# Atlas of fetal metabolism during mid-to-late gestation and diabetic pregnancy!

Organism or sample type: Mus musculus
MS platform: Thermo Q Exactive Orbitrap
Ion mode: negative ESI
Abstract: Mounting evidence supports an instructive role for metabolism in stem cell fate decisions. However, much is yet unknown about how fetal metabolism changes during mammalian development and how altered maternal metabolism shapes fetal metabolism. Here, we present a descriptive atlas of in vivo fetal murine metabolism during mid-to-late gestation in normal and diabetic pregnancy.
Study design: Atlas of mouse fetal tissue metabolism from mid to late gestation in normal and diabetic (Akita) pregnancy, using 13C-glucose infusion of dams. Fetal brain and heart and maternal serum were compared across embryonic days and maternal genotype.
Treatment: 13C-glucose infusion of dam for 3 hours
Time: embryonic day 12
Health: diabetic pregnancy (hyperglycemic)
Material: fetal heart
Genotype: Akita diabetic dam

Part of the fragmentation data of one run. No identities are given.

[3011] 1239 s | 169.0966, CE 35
71.0124 = 75; 94.9916 = 92; 125.0951 = 71; 142.1222 = 143; 147.8685 = 60; 169.0964 = 999

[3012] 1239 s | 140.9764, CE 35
56.9942 = 102; 60.9914 = 36; 74.9922 = 999; 75.9929 = 114; 117.0387 = 31; 122.9657 = 36

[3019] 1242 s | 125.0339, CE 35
51.9309 = 752; 75.0972 = 933; 76.9600 = 999; 103.1316 = 961; 125.0330 = 943

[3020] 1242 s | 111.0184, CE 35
51.1931 = 385; 61.7188 = 361; 71.8626 = 329; 73.1654 = 402; 73.5969 = 427; 77.7686 = 424; 102.1815 = 388; 111.0181 = 999

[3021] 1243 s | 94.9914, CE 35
76.9684 = 587; 94.9913 = 999

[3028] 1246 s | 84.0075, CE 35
51.8387 = 950; 62.8400 = 999; 76.4168 = 880; 78.1901 = 994

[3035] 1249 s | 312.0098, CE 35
79.9556 = 59; 166.0526 = 999; 198.1148 = 32

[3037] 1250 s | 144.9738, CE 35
56.9943 = 999; 60.9916 = 152; 74.9628 = 35; 83.0485 = 69; 99.0409 = 81; 100.9243 = 40; 100.9839 = 167; 101.0591 = 111; 124.1618 = 35; 135.1675 = 38

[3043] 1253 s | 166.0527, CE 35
60.9916 = 21; 68.9942 = 76; 79.9557 = 357; 80.9635 = 33; 122.9658 = 51; 140.9764 = 26; 166.0526 = 999

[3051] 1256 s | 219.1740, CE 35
78.9571 = 5; 94.9913 = 8; 219.1740 = 999

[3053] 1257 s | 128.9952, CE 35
58.9923 = 694; 68.9942 = 653; 75.0279 = 27; 85.0277 = 107; 85.0642 = 35; 128.9951 = 999

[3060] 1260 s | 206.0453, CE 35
56.9942 = 65; 74.9921 = 43; 79.9557 = 75; 140.9644 = 30; 166.0526 = 999; 188.9377 = 98

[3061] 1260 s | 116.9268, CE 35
59.0123 = 54; 60.9915 = 643; 72.9682 = 246; 73.0279 = 268; 74.9921 = 31; 90.9694 = 36; 99.9240 = 154; 116.9268 = 999

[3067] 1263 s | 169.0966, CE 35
68.0851 = 54; 71.0129 = 86; 88.0278 = 59; 125.0954 = 147; 147.0823 = 62; 169.0964 = 999

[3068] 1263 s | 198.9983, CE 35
58.9923 = 211; 68.9941 = 288; 78.9573 = 94; 128.9951 = 999; 146.9858 = 143; 154.9585 = 146

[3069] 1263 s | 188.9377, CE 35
56.9942 = 668; 59.9836 = 93; 81.0420 = 21; 99.0413 = 37; 114.9632 = 122; 148.9604 = 92; 159.9193 = 30; 161.8568 = 26; 162.9587 = 31; 188.9377 = 999

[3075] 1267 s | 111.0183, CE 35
64.2324 = 546; 66.8793 = 527; 73.7739 = 550; 95.4044 = 505; 101.4997 = 637; 111.0187 = 999

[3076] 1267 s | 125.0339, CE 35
60.9321 = 695; 61.4991 = 807; 65.9968 = 999; 67.1590 = 801; 103.7576 = 913; 112.6014 = 803; 115.6279 = 909; 125.0333 = 985

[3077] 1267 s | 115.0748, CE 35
59.0124 = 45; 68.9943 = 137; 69.9594 = 39; 71.0122 = 999; 71.0488 = 180; 74.9921 = 59; 76.0769 = 37; 88.9765 = 43; 98.0232 = 47; 115.0747 = 521

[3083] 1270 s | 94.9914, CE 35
58.9703 = 17; 76.9684 = 533; 94.9913 = 999

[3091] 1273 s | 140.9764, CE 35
56.9944 = 73; 60.9915 = 51; 74.9921 = 999; 75.9932 = 104; 122.9663 = 33

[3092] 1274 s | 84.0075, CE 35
53.0382 = 978; 64.4243 = 999

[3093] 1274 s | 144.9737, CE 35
56.9942 = 999; 60.9916 = 201; 74.9625 = 70; 83.0484 = 128; 99.0412 = 84; 99.0795 = 59; 100.9243 = 87; 100.9839 = 216; 101.0590 = 128; 135.1099 = 51

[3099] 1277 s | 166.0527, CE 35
60.9916 = 17; 68.9941 = 78; 79.9557 = 364; 80.9635 = 26; 122.9659 = 51; 140.9760 = 23; 166.0526 = 999

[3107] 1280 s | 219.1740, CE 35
219.0905 = 12; 219.1389 = 13; 219.1740 = 999; 219.2191 = 7; 219.2484 = 6; 219.2713 = 7

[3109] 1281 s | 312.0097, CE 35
78.9575 = 34; 79.9559 = 45; 153.9553 = 32; 166.0527 = 999; 262.1779 = 32

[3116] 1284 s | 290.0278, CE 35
61.6683 = 37; 79.9558 = 59; 91.0301 = 41; 130.6133 = 47; 166.0528 = 999; 227.3162 = 44

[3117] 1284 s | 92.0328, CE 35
52.0551 = 87; 65.0128 = 198; 73.0099 = 120; 74.9892 = 123; 75.9887 = 144; 92.0329 = 999

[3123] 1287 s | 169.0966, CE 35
71.0122 = 137; 94.9914 = 175; 112.8766 = 74; 125.0954 = 195; 142.1220 = 106; 163.8284 = 77; 169.0965 = 999

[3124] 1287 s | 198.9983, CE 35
58.9923 = 204; 68.9941 = 263; 78.9574 = 147; 128.9951 = 999; 146.9857 = 161; 154.9583 = 140

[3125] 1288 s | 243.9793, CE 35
60.0075 = 999; 114.0489 = 72; 124.0741 = 74; 149.8130 = 71

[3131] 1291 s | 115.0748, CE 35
68.9941 = 100; 70.8818 = 44; 71.0123 = 999; 71.0486 = 228; 74.0230 = 52; 74.9920 = 106; 78.8723 = 47; 98.0227 = 48; 115.0747 = 561

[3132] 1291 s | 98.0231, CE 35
54.6686 = 31; 57.4783 = 33; 60.9915 = 49; 68.9942 = 62; 71.1633 = 34; 87.4229 = 37; 91.2408 = 59; 98.0230 = 999

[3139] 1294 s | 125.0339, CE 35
54.2638 = 573; 67.4488 = 544; 78.1633 = 546; 93.0867 = 555; 101.4086 = 743; 103.0553 = 535; 125.0332 = 999

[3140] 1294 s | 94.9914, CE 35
58.9704 = 17; 76.9684 = 559; 94.9913 = 999

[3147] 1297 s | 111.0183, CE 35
69.9003 = 424; 100.0743 = 441; 111.0186 = 999

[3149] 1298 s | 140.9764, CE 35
56.9942 = 62; 74.9922 = 999; 75.9929 = 83; 122.9661 = 39; 140.9762 = 37

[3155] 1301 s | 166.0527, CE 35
60.9916 = 16; 68.9941 = 77; 79.9557 = 354; 80.9635 = 28; 122.9657 = 50; 140.9763 = 23; 166.0525 = 999

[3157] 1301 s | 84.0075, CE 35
53.8193 = 878; 54.1292 = 935; 71.0094 = 999

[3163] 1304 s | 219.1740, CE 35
78.9573 = 7; 219.1740 = 999

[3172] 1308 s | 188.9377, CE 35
56.9942 = 571; 59.9837 = 78; 82.9734 = 37; 99.0408 = 36; 114.9629 = 123; 148.9602 = 70; 162.9584 = 24; 167.8305 = 25; 188.9377 = 999

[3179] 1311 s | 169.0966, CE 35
71.0121 = 70; 94.9915 = 91; 101.9279 = 52; 125.0957 = 96; 142.1216 = 60; 169.0966 = 999

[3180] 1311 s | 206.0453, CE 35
56.9942 = 43; 74.9921 = 39; 79.9555 = 63; 166.0526 = 999; 188.9378 = 65

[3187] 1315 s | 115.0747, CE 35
52.9988 = 42; 66.9790 = 47; 68.9673 = 43; 68.9939 = 101; 71.0122 = 999; 71.0486 = 177; 74.9921 = 64; 97.0276 = 72; 115.0749 = 541

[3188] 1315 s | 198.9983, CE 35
58.9923 = 217; 68.9942 = 232; 78.9575 = 121; 128.9951 = 999; 146.9859 = 144; 154.9583 = 189

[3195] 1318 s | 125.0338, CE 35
52.1114 = 529; 55.8753 = 531; 65.6401 = 505; 81.5090 = 635; 95.9933 = 599; 96.7746 = 664; 110.3707 = 638; 125.0334 = 999

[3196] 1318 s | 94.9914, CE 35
58.9704 = 17; 76.9684 = 519; 94.9913 = 999

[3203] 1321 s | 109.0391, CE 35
52.8886 = 855; 68.0126 = 999; 71.7243 = 882; 72.5380 = 940; 87.0118 = 855; 99.6449 = 854

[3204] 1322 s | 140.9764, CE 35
56.9942 = 104; 60.9914 = 38; 74.9921 = 999; 75.9928 = 98; 122.9659 = 48

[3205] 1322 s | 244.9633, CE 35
53.9255 = 55; 60.9915 = 999; 94.9916 = 221; 102.0653 = 69; 182.9624 = 128; 187.2095 = 74; 188.9375 = 411; 204.9118 = 130; 206.9482 = 191

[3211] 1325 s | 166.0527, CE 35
60.9915 = 15; 68.9942 = 77; 79.9557 = 379; 80.9635 = 32; 122.9657 = 50; 140.9764 = 23; 166.0526 = 999

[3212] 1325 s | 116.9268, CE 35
59.0123 = 29; 60.9915 = 363; 67.0711 = 19; 72.9681 = 139; 73.0279 = 193; 74.9922 = 39; 99.9241 = 177; 116.9268 = 999

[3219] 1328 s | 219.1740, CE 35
219.0888 = 12; 219.1287 = 11; 219.1741 = 999; 219.2091 = 13; 219.2498 = 8

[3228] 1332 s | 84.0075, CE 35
54.5838 = 975; 63.6284 = 999; 69.2398 = 951

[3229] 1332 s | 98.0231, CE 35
55.8915 = 36; 61.9052 = 34; 94.8941 = 37; 98.0231 = 999

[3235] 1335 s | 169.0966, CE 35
71.0122 = 55; 94.9913 = 144; 101.0869 = 61; 125.0953 = 138; 142.1220 = 82; 169.0965 = 999

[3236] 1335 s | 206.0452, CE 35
56.9944 = 41; 74.9924 = 46; 79.9559 = 61; 166.0527 = 999; 188.9386 = 56

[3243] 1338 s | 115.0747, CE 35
56.9562 = 46; 68.9940 = 139; 71.0122 = 999; 71.0487 = 163; 72.9368 = 53; 73.0393 = 79; 74.9922 = 156; 90.0786 = 47; 115.0748 = 591

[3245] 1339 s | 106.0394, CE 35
63.9609 = 112; 65.0129 = 160; 72.0399 = 97; 73.0740 = 105; 106.0394 = 999

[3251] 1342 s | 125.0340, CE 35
105.1056 = 848; 117.9193 = 866; 125.0337 = 999
